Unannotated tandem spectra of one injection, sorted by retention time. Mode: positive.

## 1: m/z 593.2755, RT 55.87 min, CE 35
533.3369 / 999;
534.2700 / 326

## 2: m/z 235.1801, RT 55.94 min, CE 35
86.0421 / 999;
87.1044 / 57

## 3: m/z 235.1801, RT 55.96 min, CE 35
86.0304 / 999;
87.0238 / 51

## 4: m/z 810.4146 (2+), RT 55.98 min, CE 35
665.9891 / 143;
679.7838 / 399;
680.4025 / 121;
722.4896 / 143;
727.6021 / 47;
736.4699 / 999;
787.8695 / 148;
788.4933 / 39;
793.5791 / 76;
801.6591 / 79;
994.4483 / 48;
1065.4133 / 110;
1164.4150 / 236;
1165.4465 / 75;
1221.4929 / 113;
1222.6387 / 37

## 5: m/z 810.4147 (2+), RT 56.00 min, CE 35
666.0478 / 159;
680.0681 / 627;
722.6553 / 143;
727.9258 / 68;
736.5670 / 999;
788.1380 / 176;
793.1934 / 72;
801.7368 / 62;
994.3716 / 51;
995.4310 / 32;
1065.3680 / 79;
1066.4526 / 44;
1164.5001 / 208;
1165.5109 / 153;
1221.5980 / 89;
1222.6656 / 65

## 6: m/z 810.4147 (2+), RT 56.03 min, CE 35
666.0059 / 160;
679.7612 / 448;
680.4101 / 106;
722.5081 / 122;
736.4776 / 999;
787.7321 / 158;
788.3947 / 40;
793.1748 / 70;
801.6257 / 69;
994.4109 / 52;
1065.4023 / 101;
1164.4631 / 250;
1165.4746 / 63;
1221.4714 / 113;
1222.5310 / 34

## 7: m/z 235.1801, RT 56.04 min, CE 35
86.0332 / 999;
86.9949 / 52

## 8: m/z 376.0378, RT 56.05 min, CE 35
307.9566 / 999;
308.9444 / 50

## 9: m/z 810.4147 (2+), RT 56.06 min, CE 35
308.1525 / 33;
665.8057 / 123;
666.4567 / 34;
679.9449 / 502;
722.4993 / 146;
727.6703 / 74;
736.4410 / 999;
787.8889 / 159;
788.5533 / 44;
793.1103 / 87;
801.7350 / 68;
994.4213 / 54;
1065.4257 / 92;
1164.4773 / 230;
1165.5361 / 75;
1221.5122 / 113;
1222.5164 / 36

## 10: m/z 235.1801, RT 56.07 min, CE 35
86.0148 / 999;
87.0487 / 53

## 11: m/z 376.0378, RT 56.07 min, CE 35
307.9786 / 999;
308.9664 / 48

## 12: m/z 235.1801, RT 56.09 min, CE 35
85.9904 / 999;
87.0348 / 57

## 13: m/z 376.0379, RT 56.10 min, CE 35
307.9354 / 999;
309.0361 / 41

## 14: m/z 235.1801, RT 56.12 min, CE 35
86.0246 / 999;
87.1058 / 50

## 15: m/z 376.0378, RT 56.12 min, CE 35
307.9163 / 999;
308.9464 / 56

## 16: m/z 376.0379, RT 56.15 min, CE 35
307.9615 / 999;
308.9177 / 62

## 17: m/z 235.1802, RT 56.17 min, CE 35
86.0146 / 999;
87.0925 / 50

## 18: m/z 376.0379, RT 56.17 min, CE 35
307.9123 / 999;
308.9849 / 31

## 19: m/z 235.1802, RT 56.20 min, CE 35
86.0242 / 999;
87.0376 / 59

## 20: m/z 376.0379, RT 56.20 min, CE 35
307.9586 / 999;
309.0674 / 59

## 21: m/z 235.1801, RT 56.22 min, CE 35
86.0082 / 999;
87.0609 / 54

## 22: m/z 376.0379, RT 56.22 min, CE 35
307.9630 / 999;
308.9258 / 42

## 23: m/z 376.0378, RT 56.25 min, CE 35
307.9628 / 999;
308.9910 / 42

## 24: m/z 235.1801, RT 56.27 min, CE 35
86.0100 / 999;
87.1149 / 53

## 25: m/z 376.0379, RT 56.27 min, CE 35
307.9408 / 999;
309.0098 / 77

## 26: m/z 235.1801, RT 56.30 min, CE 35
86.0331 / 999;
87.0846 / 57

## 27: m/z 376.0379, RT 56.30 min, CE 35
307.9019 / 999;
308.9316 / 72

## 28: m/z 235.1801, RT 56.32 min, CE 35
86.0594 / 999;
87.1332 / 51

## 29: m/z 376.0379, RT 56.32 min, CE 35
307.9438 / 999;
308.8809 / 65

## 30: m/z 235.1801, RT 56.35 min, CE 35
85.9896 / 999;
87.0241 / 55

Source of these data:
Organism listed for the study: Cucurbita maxima
MS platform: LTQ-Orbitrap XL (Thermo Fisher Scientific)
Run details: treatment: raw; organism: Cucurbita maxima; tissue: fruit
Project: LC-MS analysis of boiled squash
